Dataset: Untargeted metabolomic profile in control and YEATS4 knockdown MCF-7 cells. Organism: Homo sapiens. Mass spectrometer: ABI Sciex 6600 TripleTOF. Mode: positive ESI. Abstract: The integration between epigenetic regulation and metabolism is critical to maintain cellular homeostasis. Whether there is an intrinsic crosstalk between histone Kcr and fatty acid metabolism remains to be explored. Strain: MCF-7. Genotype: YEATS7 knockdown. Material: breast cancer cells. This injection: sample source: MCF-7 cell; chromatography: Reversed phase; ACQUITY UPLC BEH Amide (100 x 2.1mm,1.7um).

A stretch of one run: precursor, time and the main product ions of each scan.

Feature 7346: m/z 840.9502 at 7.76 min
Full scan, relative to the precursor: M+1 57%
70.066 9 | 72.085 3 | 130.068 3 | 136.082 4 | 159.093 3 | 182.159 3 | 184.076 6 | 185.076 3 | 214.144 3 | 253.788 3 | 367.162 3 | 525.169 7 | 654.202 13 | 840.944 100.

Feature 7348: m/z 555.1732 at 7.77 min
153.054 7 | 184.078 13 | 199.080 13 | 206.063 13 | 209.009 13 | 230.067 13 | 231.055 20 | 297.077 100 | 349.231 13 | 408.116 13 | 409.102 20 | 426.129 26 | 537.160 20 | 538.157 13.

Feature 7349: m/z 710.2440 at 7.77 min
167.086 50 | 184.082 50 | 205.096 50 | 222.105 50 | 308.102 50 | 343.204 50 | 367.160 50 | 373.200 50 | 389.130 75 | 463.678 50 | 491.579 50 | 513.751 50 | 554.079 50 | 581.188 100.

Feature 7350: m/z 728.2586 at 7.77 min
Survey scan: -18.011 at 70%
70.067 42 | 184.084 25 | 231.102 17 | 277.108 17 | 291.224 17 | 295.110 17 | 299.030 17 | 388.160 17 | 452.166 17 | 539.772 17 | 545.623 17 | 564.945 17 | 710.235 34 | 728.258 100.

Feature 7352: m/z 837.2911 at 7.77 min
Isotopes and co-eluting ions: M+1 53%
67.936 11 | 70.066 90 | 72.085 11 | 104.049 11 | 184.076 100 | 367.165 11 | 508.023 11 | 534.512 11 | 553.335 11 | 577.629 11 | 604.054 11 | 620.359 11 | 654.205 17 | 685.363 17.

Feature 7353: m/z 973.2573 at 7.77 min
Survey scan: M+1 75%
184.082 19 | 219.154 10 | 324.332 10 | 351.781 10 | 367.138 10 | 503.680 10 | 609.170 10 | 649.136 10 | 666.169 14 | 728.656 10 | 779.267 10 | 837.280 10 | 837.427 10 | 956.249 100.

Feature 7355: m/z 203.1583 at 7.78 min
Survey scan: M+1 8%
46.066 11 | 70.067 100 | 71.063 28 | 86.098 5 | 88.090 10 | 116.074 19 | 158.137 6.

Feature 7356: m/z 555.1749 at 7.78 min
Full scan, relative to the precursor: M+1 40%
70.066 38 | 71.062 16 | 104.109 16 | 177.042 16 | 184.085 16 | 231.046 58 | 288.081 16 | 297.078 100 | 351.095 21 | 408.118 16 | 426.122 49 | 480.145 16 | 537.152 16 | 538.146 32.

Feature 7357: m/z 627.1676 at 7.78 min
177.042 50 | 179.056 38 | 184.077 71 | 191.056 76 | 211.027 77 | 231.044 38 | 297.083 38 | 307.066 79 | 308.091 38 | 369.119 63 | 426.140 50 | 492.139 50 | 498.118 70 | 627.167 100.

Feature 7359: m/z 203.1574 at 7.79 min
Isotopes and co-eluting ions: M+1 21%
46.066 12 | 70.067 100 | 71.062 29 | 72.082 4 | 88.090 15 | 116.073 11 | 158.135 10.

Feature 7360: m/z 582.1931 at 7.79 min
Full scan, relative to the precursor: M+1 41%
70.069 23 | 71.060 17 | 158.132 17 | 184.079 23 | 231.053 17 | 309.079 17 | 340.070 23 | 355.088 91 | 409.104 28 | 436.113 17 | 453.128 40 | 484.135 37 | 565.145 40 | 582.193 100.

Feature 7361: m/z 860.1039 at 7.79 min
70.068 7 | 71.070 4 | 159.093 4 | 174.073 2 | 176.980 2 | 179.944 2 | 184.077 9 | 204.096 4 | 327.719 4 | 355.088 4 | 532.988 4 | 582.183 4 | 718.331 4 | 860.103 100.

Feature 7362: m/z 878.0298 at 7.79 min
72.083 29 | 86.099 18 | 245.138 18 | 373.205 22 | 633.363 45 | 668.385 18 | 717.925 100 | 718.418 31 | 746.464 41 | 766.867 43 | 767.470 22 | 803.488 22 | 860.107 22 | 875.358 22.

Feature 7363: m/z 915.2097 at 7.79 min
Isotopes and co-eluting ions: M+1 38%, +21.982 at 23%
308.108 20 | 583.076 4 | 712.115 100.

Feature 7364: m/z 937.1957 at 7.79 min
70.063 12 | 72.084 12 | 184.079 17 | 233.065 12 | 367.140 12 | 495.306 12 | 605.055 23 | 683.361 12 | 712.115 61 | 734.105 100 | 765.113 12 | 790.309 12 | 809.474 12 | 937.208 45.

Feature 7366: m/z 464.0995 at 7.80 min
252.083 100.

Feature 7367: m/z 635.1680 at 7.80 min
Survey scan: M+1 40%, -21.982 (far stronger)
63.030 2 | 70.064 2 | 121.137 2 | 141.123 2 | 159.153 2 | 162.081 3 | 252.081 24 | 296.099 3 | 362.074 5 | 377.084 3 | 506.111 33 | 573.108 3 | 617.160 9 | 635.172 100.

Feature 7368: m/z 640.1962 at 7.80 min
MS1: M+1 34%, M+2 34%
136.066 32 | 220.022 16 | 232.092 24 | 355.102 16 | 428.048 89 | 484.144 24 | 506.130 24 | 511.145 32 | 524.084 45 | 542.086 24 | 613.186 24 | 623.179 32 | 635.154 100 | 640.197 67.

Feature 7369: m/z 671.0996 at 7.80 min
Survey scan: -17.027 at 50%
184.095 33 | 203.044 33 | 204.080 33 | 206.059 33 | 206.974 33 | 222.036 67 | 322.951 67 | 355.083 67 | 366.010 67 | 397.992 100 | 428.060 100 | 508.020 67 | 542.047 67 | 596.064 67.

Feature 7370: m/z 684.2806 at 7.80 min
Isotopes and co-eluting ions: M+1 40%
85.030 12 | 127.047 6 | 145.059 38 | 163.069 52 | 181.106 6 | 184.081 6 | 221.088 6 | 289.101 9 | 325.129 100 | 341.038 9 | 355.083 9 | 429.116 6 | 487.189 9 | 640.194 9.

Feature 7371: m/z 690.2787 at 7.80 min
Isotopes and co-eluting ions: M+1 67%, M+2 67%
85.042 33 | 86.094 33 | 112.126 33 | 125.098 33 | 144.906 33 | 145.054 33 | 163.061 100 | 184.087 67 | 204.098 67 | 226.126 33 | 254.882 33 | 325.119 100 | 332.945 33 | 568.073 67.

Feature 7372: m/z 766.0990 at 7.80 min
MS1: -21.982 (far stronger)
184.081 23 | 232.086 9 | 330.079 14 | 334.039 9 | 394.945 14 | 432.021 9 | 472.951 9 | 490.981 9 | 528.068 9 | 530.008 39 | 554.267 9 | 626.028 100 | 629.355 14 | 644.043 64.

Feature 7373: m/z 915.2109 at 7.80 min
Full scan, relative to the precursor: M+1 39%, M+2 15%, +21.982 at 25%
308.109 23 | 583.073 6 | 712.120 100 | 915.212 4.

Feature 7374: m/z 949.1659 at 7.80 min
70.071 30 | 184.081 45 | 280.143 15 | 306.318 15 | 308.101 30 | 337.993 15 | 359.216 15 | 367.151 15 | 423.336 15 | 712.123 100 | 809.108 30 | 827.132 60 | 929.138 30 | 937.471 30.

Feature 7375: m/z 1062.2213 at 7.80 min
148.815 25 | 178.975 50 | 184.076 50 | 204.090 25 | 241.196 25 | 270.326 50 | 282.857 25 | 354.091 25 | 584.931 50 | 635.161 100 | 949.000 50 | 949.485 50 | 1059.213 50 | 1062.216 75.

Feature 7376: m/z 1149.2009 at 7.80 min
428.045 8 | 542.109 8 | 613.165 12 | 631.356 8 | 833.445 8 | 946.119 100 | 946.287 8 | 995.593 8 | 1032.020 8 | 1053.828 8 | 1062.028 8 | 1062.220 8 | 1062.610 12 | 1149.200 12.

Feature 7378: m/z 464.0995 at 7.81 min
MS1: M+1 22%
252.085 100.

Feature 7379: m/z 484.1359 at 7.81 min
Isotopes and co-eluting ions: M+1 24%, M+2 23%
130.052 20 | 177.038 43 | 179.063 10 | 209.010 30 | 211.027 35 | 231.053 50 | 234.079 10 | 235.031 46 | 252.081 100 | 288.074 10 | 306.089 10 | 355.088 90 | 409.104 19 | 466.111 17.

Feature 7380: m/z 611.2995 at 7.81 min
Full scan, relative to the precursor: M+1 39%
184.081 100 | 209.010 7 | 231.057 7 | 287.045 7 | 308.096 7 | 355.096 11 | 356.082 15 | 421.104 7 | 457.095 7 | 475.129 7 | 482.133 7.

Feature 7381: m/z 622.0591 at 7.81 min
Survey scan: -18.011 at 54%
57.972 15 | 66.931 15 | 97.030 15 | 136.067 60 | 159.082 30 | 169.111 15 | 184.083 60 | 410.040 60 | 428.066 30 | 483.146 30 | 507.763 60 | 508.023 100 | 604.061 45 | 609.062 30.
